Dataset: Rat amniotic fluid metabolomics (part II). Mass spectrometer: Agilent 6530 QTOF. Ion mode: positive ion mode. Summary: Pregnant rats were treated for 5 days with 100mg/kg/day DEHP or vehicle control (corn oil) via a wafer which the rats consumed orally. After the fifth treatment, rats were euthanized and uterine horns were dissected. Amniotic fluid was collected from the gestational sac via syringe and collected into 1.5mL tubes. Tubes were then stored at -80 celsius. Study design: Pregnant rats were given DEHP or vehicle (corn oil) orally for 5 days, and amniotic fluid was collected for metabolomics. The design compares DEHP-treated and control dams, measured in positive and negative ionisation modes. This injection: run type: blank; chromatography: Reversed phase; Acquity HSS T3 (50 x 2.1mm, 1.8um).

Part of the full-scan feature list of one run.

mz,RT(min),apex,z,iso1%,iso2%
820.619,25.95,2.1e4,-,-,-
870.633,25.96,2.3e4,1,60,24
418.796,25.96,4.2e3,-,-,-
603.500,25.97,1.6e4,1,41,11
443.803,25.97,4.2e3,2,70,-
798.635,25.99,1.2e4,-,-,-
848.652,26.00,1.6e4,1,60,21
619.529,26.01,1.1e4,1,44,-
675.452,26.01,5.0e3,1,46,59
699.471,26.01,4.7e3,-,-,-
638.530,26.02,6.9e3,-,-,-
787.637,26.02,3.9e3,-,-,-
714.453,26.02,3.8e3,-,-,-
664.588,26.02,1.9e4,-,-,-
703.485,26.02,1.0e4,1,53,17
657.486,26.02,7.6e3,1,50,-
811.662,26.02,6.8e3,-,-,-
639.004,26.02,6.2e3,2,58,-
693.469,26.02,4.5e3,1,57,-
650.573,26.03,1.0e4,1,47,16
825.671,26.03,7.8e3,1,51,-
909.717,26.04,1.1e4,1,59,25
760.590,26.04,3.3e3,-,-,-
730.575,26.05,4.5e3,1,56,-
772.618,26.07,5.1e3,-,-,-
188.977,26.07,4.3e3,-,-,-
781.573,26.07,3.4e3,-,-,-
808.590,26.08,6.2e3,-,-,-
748.621,26.08,3.5e3,1,55,-
770.602,26.09,7.9e3,1,54,-
794.602,26.10,9.3e3,1,69,-
883.623,26.10,5.3e3,1,63,35
894.595,26.10,3.4e3,-,-,-
846.633,26.11,9.7e3,-,-,-
818.632,26.11,5.3e3,2,88,-
802.634,26.11,3.5e3,-,-,-
428.297,26.12,6.9e3,2,63,-
185.990,26.12,4.1e3,-,-,-
147.954,26.12,3.5e3,-,-,-
824.640,26.12,1.1e4,1,49,23
883.616,26.12,4.7e3,1,72,39
889.633,26.12,3.6e3,1,62,-
810.622,26.13,7.6e3,-,-,-
605.473,26.14,3.4e3,1,43,-
691.527,26.15,2.1e4,1,52,14
809.641,26.15,1.0e4,-,-,-
811.637,26.15,4.0e3,-,-,-
665.516,26.16,8.6e3,1,49,-
127.963,26.17,8.0e3,-,-,-
413.805,26.17,3.4e3,2,48,-
182.970,26.19,3.3e3,-,-,-
925.719,26.20,4.4e3,-,-,-
144.978,26.20,3.8e3,-,-,-
127.957,26.21,7.6e3,-,-,-
903.738,26.21,7.0e3,1,58,-
671.575,26.21,3.8e3,1,57,29
142.991,26.22,7.4e3,-,-,-
695.574,26.22,7.3e3,1,59,22
133.930,26.23,5.6e3,-,-,-
552.432,26.23,3.6e3,1,41,23
935.730,26.25,1.7e4,1,56,22
176.953,26.25,6.7e3,-,-,-
905.746,26.25,4.5e3,-,-,-
185.110,26.25,3.9e3,-,-,-
614.572,26.27,5.5e3,-,-,-
304.238,26.27,4.0e3,2,44,-
144.981,26.27,3.8e3,-,-,-
832.660,26.28,1.2e4,1,62,-
551.504,26.29,6.7e3,-,-,-
144.976,26.29,3.8e3,-,-,-
834.646,26.29,3.4e3,-,-,-
836.665,26.30,1.1e4,-,-,-
796.618,26.32,1.4e4,1,54,21
846.633,26.32,1.5e4,1,59,-
862.622,26.32,5.8e3,-,-,-
442.810,26.32,5.6e3,-,-,-
774.635,26.32,5.3e3,1,54,-
825.644,26.33,5.7e3,1,42,-
455.286,26.33,5.2e3,2,59,-
877.635,26.33,5.1e3,1,58,-
867.608,26.33,4.9e3,1,78,70
840.634,26.33,4.2e3,2,71,-
882.595,26.33,3.8e3,1,90,57
806.633,26.34,9.0e3,2,92,-
871.620,26.34,7.1e3,-,-,-
443.809,26.34,3.5e3,2,46,-
861.597,26.34,3.3e3,-,-,-
422.297,26.35,4.6e3,-,-,-
780.570,26.36,5.0e3,-,-,-
443.313,26.36,3.7e3,-,-,-
642.574,26.37,1.2e4,1,37,15
844.617,26.37,5.4e3,1,61,-
667.526,26.38,1.0e4,1,47,-
872.634,26.38,5.5e3,1,53,44
144.978,26.38,3.4e3,-,-,-
823.151,26.41,3.5e3,-,-,-
819.646,26.43,1.4e4,2,106,-
853.634,26.43,3.7e3,2,104,-
834.297,26.45,3.4e3,-,-,-
436.304,26.46,9.7e3,2,52,-
